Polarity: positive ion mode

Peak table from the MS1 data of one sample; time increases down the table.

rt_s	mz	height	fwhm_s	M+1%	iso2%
634	715.280	3.9e1	5	-	-
634	111.523	2.5e1	8	-	-
634	368.125	6.1e1	5	42	-
634	734.223	1.8e1	6	-	-
634	570.215	1.5e1	6	-	-
634	568.207	1.4e1	4	-	-
635	706.779	5.3e1	6	-	-
635	355.258	4.3e1	8	-	-
635	309.195	2.5e1	9	-	-
635	1209.781	1.8e1	3	-	-
635	291.185	1.5e1	3	-	-
636	708.346	4.7e1	3	-	-
636	468.283	3.0e1	9	-	-
637	716.288	1.8e1	2	-	-
637	458.239	3.5e1	3	-	-
637	516.286	2.4e1	6	-	-
638	243.200	3.5e1	6	-	-
638	1152.538	7.6e1	6	60	39
638	704.772	4.3e1	4	-	-
638	732.233	4.1e1	5	-	-
638	336.252	3.9e1	3	-	-
638	1044.420	2.0e1	3	-	-
639	367.631	3.6e1	6	-	-
639	715.281	3.2e1	4	-	-
639	728.237	2.5e1	10	-	-
639	269.163	2.3e1	5	-	-
639	678.335	2.2e1	5	-	-
639	735.220	1.7e1	5	-	-
639	1407.541	1.4e1	3	-	-
639	708.359	4.6e1	4	-	-
640	659.311	5.9e1	4	-	-
640	1376.590	3.0e1	4	-	-
640	1217.523	2.1e1	3	-	-
640	617.212	3.6e1	4	-	-
640	139.990	2.5e1	9	-	-
640	287.607	1.7e1	6	-	-
641	540.266	6.1e1	4	30	-
641	452.210	4.2e1	4	-	-
641	1046.453	2.6e1	6	-	-
642	492.239	5.7e1	5	-	-
642	130.972	3.1e1	12	-	-
642	286.613	2.5e1	4	-	-
642	1047.428	1.4e1	3	-	-
642	469.114	1.4e1	7	-	-
643	158.965	7.6e1	4	-	-
643	498.221	2.3e1	3	-	-
644	412.195	2.8e1	6	-	-
644	493.240	2.0e1	3	-	-
645	498.235	1.3e1	4	-	-
645	304.279	1.3e1	4	-	-
646	452.224	3.7e1	5	-	-
646	111.987	1.7e1	3	-	-
646	130.012	1.5e1	6	-	-
647	540.270	4.2e1	3	-	-
647	154.989	2.2e1	7	-	-
648	506.294	1.3e1	4	-	-
649	494.295	1.3e1	7	-	-
649	113.968	4.4e1	32	-	-
649	139.991	3.5e1	8	-	-
650	115.970	2.6e1	7	-	-
650	1046.462	3.2e1	7	-	-
650	130.973	2.4e1	11	-	-
650	241.880	1.4e1	4	-	-
651	143.961	2.0e1	7	-	-
651	113.017	1.3e1	4	-	-
651	110.022	3.7e1	16	-	-
652	1017.439	1.3e1	4	-	-
653	130.015	1.5e1	4	-	-
655	128.956	3.6e1	10	-	-
655	331.126	2.4e1	5	-	-
655	348.120	2.4e1	4	-	-
655	335.240	2.3e1	4	-	-
656	1017.480	1.4e1	5	-	-
657	351.130	2.0e1	6	-	-
658	333.117	2.1e1	6	-	-
659	184.987	2.9e1	10	-	-
659	158.003	2.8e1	11	-	-
659	1016.470	2.5e1	5	-	-
660	143.962	1.8e1	6	-	-
660	112.522	1.7e1	6	-	-
660	182.979	2.2e1	4	-	-
660	259.203	1.3e1	4	-	-
661	595.245	3.4e1	6	-	-
663	701.322	1.7e1	7	-	-
664	141.965	5.0e1	7	-	-
664	158.006	2.8e1	4	-	-
664	115.969	2.6e1	41	-	-
665	182.969	2.3e1	7	-	-
666	494.304	3.5e1	8	-	-
666	469.205	1.7e1	6	-	-
666	110.023	3.0e1	14	-	-
667	487.220	3.4e1	6	-	-
667	278.210	2.3e1	3	-	-
668	291.182	4.5e1	6	-	-
668	158.003	3.3e1	5	-	-
668	184.984	3.2e1	8	-	-
669	154.976	1.5e1	4	-	-
669	139.989	3.6e1	5	-	-
670	337.262	7.0e1	8	-	-
670	558.134	1.6e1	8	-	-
670	505.232	4.8e1	7	-	-
670	500.238	2.4e1	5	-	-
670	145.953	1.3e1	5	-	-
671	143.963	2.1e1	3	-	-
671	528.212	1.6e1	5	-	-
672	542.289	6.9e1	7	34	-
672	412.189	4.0e1	4	-	-
672	1352.615	2.9e1	9	-	-
672	113.970	3.3e1	6	-	-
672	997.527	1.3e1	5	-	-
673	561.244	4.4e1	3	-	-
673	637.146	3.1e1	3	-	-
673	110.021	2.6e1	5	-	-
673	288.624	2.4e1	3	-	-
673	580.248	7.3e1	10	-	-
673	186.961	3.4e1	3	-	-
673	291.188	3.2e1	5	-	-
673	1014.467	1.5e1	7	-	-
674	452.219	5.9e1	12	-	-
674	632.151	4.3e1	10	-	-
674	596.272	3.5e1	9	-	-
674	287.614	2.3e1	7	-	-
674	1357.956	1.6e1	7	-	-
675	1352.288	1.6e1	4	-	-
675	635.154	6.5e1	12	-	-
676	562.247	2.8e1	6	-	-
676	143.965	2.1e1	5	-	-
676	635.165	7.3e1	8	-	-
676	139.993	3.2e1	6	-	-
676	494.298	1.6e1	3	-	-
677	1352.958	2.5e1	12	-	-
677	412.182	3.1e1	3	-	-
677	544.247	2.1e1	6	-	-
677	1358.260	1.4e1	6	-	-
678	532.317	5.2e1	5	-	-
678	568.197	2.6e1	5	-	-
678	113.018	1.9e1	8	-	-
679	560.346	3.2e1	5	-	-
679	154.989	1.8e1	8	-	-
679	288.622	1.4e1	5	-	-
679	601.223	4.5e1	7	-	-
679	111.525	2.9e1	13	-	-
679	355.268	2.9e1	6	-	-
679	1014.457	1.8e1	5	-	-
679	620.215	1.6e1	5	-	-
680	261.215	5.2e1	10	-	-
680	482.295	4.8e1	4	-	-
680	1358.260	1.4e1	6	-	-
681	561.230	5.0e1	9	-	-
681	533.326	1.5e1	6	-	-
681	568.185	2.4e1	5	-	-
681	539.266	2.3e1	4	-	-
681	559.151	2.0e1	3	-	-
682	112.523	1.3e1	17	-	-
682	130.969	2.2e1	18	-	-
683	130.012	1.4e1	9	-	-
683	355.255	2.4e1	4	-	-
683	569.197	1.8e1	6	-	-
684	497.272	6.6e1	6	-	-
684	546.325	5.0e1	5	-	-
684	186.955	1.9e1	6	-	-
684	983.460	5.8e1	10	-	-
684	500.244	5.7e1	12	-	-
684	532.314	4.8e1	4	-	-
684	529.212	4.2e1	7	-	-
684	561.139	3.1e1	8	-	-
684	158.005	2.6e1	6	-	-
684	530.200	2.2e1	4	-	-
684	140.996	1.6e1	8	-	-
684	703.345	1.6e1	3	-	-
685	701.322	5.9e1	12	45	-
685	992.524	5.8e1	5	-	-
685	505.225	5.8e1	5	-	-
685	334.234	4.8e1	4	-	-
685	553.235	2.7e1	3	-	-
685	956.494	3.6e1	7	-	-
685	1052.528	3.1e1	4	-	-
685	573.180	2.4e1	3	-	-
686	355.268	2.3e1	3	-	-
687	984.474	5.4e1	11	-	-
687	507.239	5.4e1	4	-	-
687	334.226	4.6e1	4	-	-
687	528.211	3.3e1	2	-	-
687	139.991	3.2e1	6	-	-
687	546.765	2.0e1	4	-	-
687	1038.394	1.5e1	4	-	-
688	548.261	4.6e1	3	-	-
688	288.614	4.4e1	5	-	-
688	1061.554	3.3e1	3	-	-
688	1026.478	2.5e1	9	-	-
688	1081.419	1.8e1	4	-	-
688	1092.479	1.8e1	2	-	-
688	1047.496	1.7e1	4	-	-
688	104.113	1.5e1	3	-	-
689	637.157	3.4e1	5	-	-
689	619.218	3.2e1	3	-	-
689	289.618	2.0e1	7	-	-
689	526.738	1.8e1	4	-	-
689	633.163	4.7e1	4	-	-
689	547.259	3.5e1	4	-	-
689	186.962	1.8e1	6	-	-
689	508.253	1.7e1	2	-	-
690	1024.494	4.7e1	6	-	-
690	559.143	3.2e1	5	-	-
690	229.044	2.1e1	3	-	-
691	460.259	7.4e1	7	34	-
691	635.153	5.3e1	7	-	-
691	481.270	3.6e1	5	-	-
691	596.266	2.5e1	5	-	-
691	287.113	2.5e1	10	-	-
691	405.240	2.4e1	4	-	-
692	498.284	2.8e1	4	-	-
692	547.756	2.2e1	6	-	-
692	539.717	2.1e1	8	-	-
692	560.339	5.7e1	6	-	-
692	1046.475	3.0e1	5	64	-
692	999.526	2.7e1	4	-	-
692	581.247	2.7e1	7	-	-
692	1077.406	2.6e1	6	-	-
692	534.300	2.2e1	5	-	-
693	569.201	5.8e1	12	-	-
693	1048.429	3.4e1	4	-	-
693	410.165	2.4e1	3	-	-
693	574.219	2.3e1	6	-	-
693	182.970	2.0e1	4	-	-
693	516.287	1.9e1	5	-	-
693	542.733	1.6e1	3	-	-
693	515.294	5.6e1	4	-	-
693	545.239	3.3e1	6	-	-
693	1045.459	1.9e1	6	-	-
693	1030.498	1.4e1	5	-	-
694	523.726	3.0e1	8	-	-
694	801.872	1.9e1	6	-	-
694	527.751	1.4e1	4	-	-
694	545.750	5.0e1	8	-	-
694	502.293	1.5e1	6	-	-
695	309.198	2.5e1	4	-	-
695	1083.447	2.0e1	6	-	-
695	278.611	1.6e1	6	-	-
695	412.187	5.9e1	8	-	-
695	287.617	4.3e1	11	-	-
695	548.257	3.8e1	4	-	-
695	288.624	3.4e1	5	-	-
695	543.744	3.3e1	8	-	-
695	519.927	1.8e1	5	-	-
695	1150.425	1.5e1	4	-	-
696	546.755	4.6e1	3	-	-
696	492.287	1.8e1	5	-	-
696	286.612	1.4e1	4	-	-
696	553.238	3.8e1	7	-	-
696	544.745	3.7e1	6	-	-
696	632.151	3.4e1	12	-	-
696	287.117	2.4e1	5	-	-
696	1087.473	2.1e1	3	-	-
697	113.018	1.3e1	7	-	-
697	635.159	6.3e1	8	-	-
697	597.264	6.3e1	11	-	-
697	633.158	4.9e1	6	-	-
697	511.214	4.9e1	9	-	-
698	1053.530	4.8e1	5	-	-
698	561.238	4.5e1	6	-	-
698	431.168	3.8e1	6	-	-
698	596.276	2.7e1	4	-	-
698	929.349	2.0e1	3	-	-
698	620.234	1.6e1	4	-	-
698	111.526	2.2e1	10	-	-
699	568.197	7.7e1	7	-	-
699	130.971	2.2e1	17	-	-
699	423.252	2.0e1	5	-	-
699	542.250	4.2e1	3	-	-
700	158.960	4.2e1	6	-	-
700	561.343	3.7e1	3	-	-
700	553.247	3.5e1	4	-	-
700	571.211	3.5e1	4	-	-
700	617.212	2.0e1	3	-	-
700	571.201	4.3e1	9	-	-
700	262.216	4.1e1	12	-	-
700	479.268	1.7e1	4	-	-
700	111.986	1.4e1	5	-	-
701	407.173	2.0e1	3	-	-
701	336.249	1.9e1	5	-	-
701	115.969	1.8e1	4	-	-
701	154.976	1.5e1	3	-	-
702	619.245	3.4e1	8	-	-
703	338.260	2.8e1	10	-	-
704	651.170	1.8e1	6	-	-
704	115.973	2.2e1	2	-	-
704	128.956	2.0e1	6	-	-
705	110.022	2.8e1	11	-	-
705	335.142	1.6e1	3	-	-
705	141.990	1.8e1	4	-	-
706	280.228	4.7e1	4	-	-
706	184.985	3.1e1	8	-	-
708	140.995	2.2e1	14	-	-
708	130.968	1.8e1	2	-	-
708	336.252	1.8e1	5	-	-
709	141.960	3.7e1	11	-	-
710	110.022	3.0e1	35	-	-
710	1103.716	1.6e1	5	-	-
710	141.965	4.8e1	6	-	-
710	1102.955	1.3e1	4	-	-
711	507.239	5.4e1	9	-	-
711	471.221	4.7e1	10	-	-
711	139.991	4.6e1	26	-	-
711	478.264	1.7e1	3	-	-
711	261.217	1.5e1	4	-	-
712	454.264	6.7e1	5	-	-
712	158.003	2.4e1	27	-	-
712	223.989	2.1e1	4	-	-
712	241.880	1.6e1	5	-	-
712	113.969	3.8e1	31	-	-
712	182.969	2.1e1	5	-	-
713	115.971	2.7e1	21	-	-
713	560.141	1.4e1	4	-	-
713	529.218	3.5e1	5	-	-
713	143.963	3.1e1	20	-	-
713	141.000	1.5e1	8	-	-
714	545.345	1.7e1	6	-	-
714	130.968	2.0e1	4	-	-
715	703.354	2.3e1	4	-	-
715	101.077	2.0e1	3	-	-
715	128.954	1.8e1	5	-	-
716	497.309	5.9e1	8	-	-
716	490.224	2.7e1	3	-	-
716	130.012	2.1e1	6	-	-
717	433.213	3.3e1	15	-	-
717	184.989	2.8e1	3	-	-
718	141.960	3.7e1	8	-	-
718	140.997	2.2e1	8	-	-
718	165.985	1.4e1	7	-	-
718	677.327	2.9e1	5	-	-
720	357.250	4.1e1	11	-	-
720	158.001	2.0e1	5	-	-
720	112.522	1.9e1	11	-	-
722	356.140	1.3e1	3	-	-
723	101.077	1.3e1	4	-	-
723	545.335	3.1e1	8	-	-
723	100.015	1.4e1	11	-	-
724	100.513	3.9e1	25	-	-
726	436.263	3.9e1	5	-	-
726	401.271	3.8e1	6	-	-
726	331.267	1.6e1	5	-	-
726	143.963	2.6e1	6	-	-
726	366.309	1.5e1	3	-	-
727	597.253	6.7e1	5	-	-
727	296.133	1.7e1	5	-	-
727	519.292	1.5e1	8	-	-
729	297.133	2.2e1	6	-	-
730	499.313	2.4e1	5	-	-
731	143.965	2.4e1	3	-	-
731	580.253	5.7e1	14	-	-
731	436.257	4.2e1	4	-	-
732	297.128	2.5e1	6	-	-
732	619.236	2.5e1	8	-	-
732	262.134	1.3e1	6	-	-
733	545.347	2.5e1	4	-	-
733	278.187	1.7e1	5	-	-
733	296.132	1.4e1	3	-	-
734	518.286	5.4e1	4	-	-
734	337.264	2.8e1	6	-	-
734	276.617	1.7e1	4	-	-
735	499.306	2.8e1	3	-	-
735	140.998	2.0e1	4	-	-
735	137.965	1.3e1	2	-	-
736	184.984	3.9e1	9	-	-
737	243.878	1.3e1	8	-	-
737	158.004	2.0e1	15	-	-
737	128.953	1.8e1	5	-	-
737	154.975	1.5e1	6	-	-
738	140.961	1.7e1	7	-	-
739	115.969	2.6e1	9	-	-
739	261.216	1.4e1	3	-	-
739	433.213	3.8e1	7	-	-
739	415.207	3.3e1	10	-	-
739	223.982	2.3e1	6	-	-
740	703.346	3.7e1	4	-	-
741	158.964	4.5e1	25	-	-
742	140.997	3.0e1	4	-	-
742	111.524	3.8e1	13	-	-
743	186.981	2.2e1	4	-	-
744	101.077	1.6e1	11	-	-
745	141.960	3.7e1	11	-	-
747	182.964	2.7e1	4	-	-
747	539.281	1.9e1	5	-	-
748	182.968	3.4e1	4	-	-
748	137.966	1.4e1	4	-	-
749	289.627	2.3e1	7	-	-
749	128.958	1.5e1	7	-	-
749	184.984	4.8e1	13	-	-
749	140.996	2.2e1	6	-	-
750	301.129	1.3e1	4	-	-
751	165.989	2.0e1	7	-	-
751	143.961	3.8e1	10	-	-
751	158.006	2.2e1	17	-	-
751	355.271	1.9e1	6	-	-
753	141.966	4.7e1	5	-	-
753	186.971	2.9e1	3	-	-
753	130.012	1.5e1	4	-	-
754	145.959	1.4e1	6	-	-
755	412.189	2.6e1	3	-	-
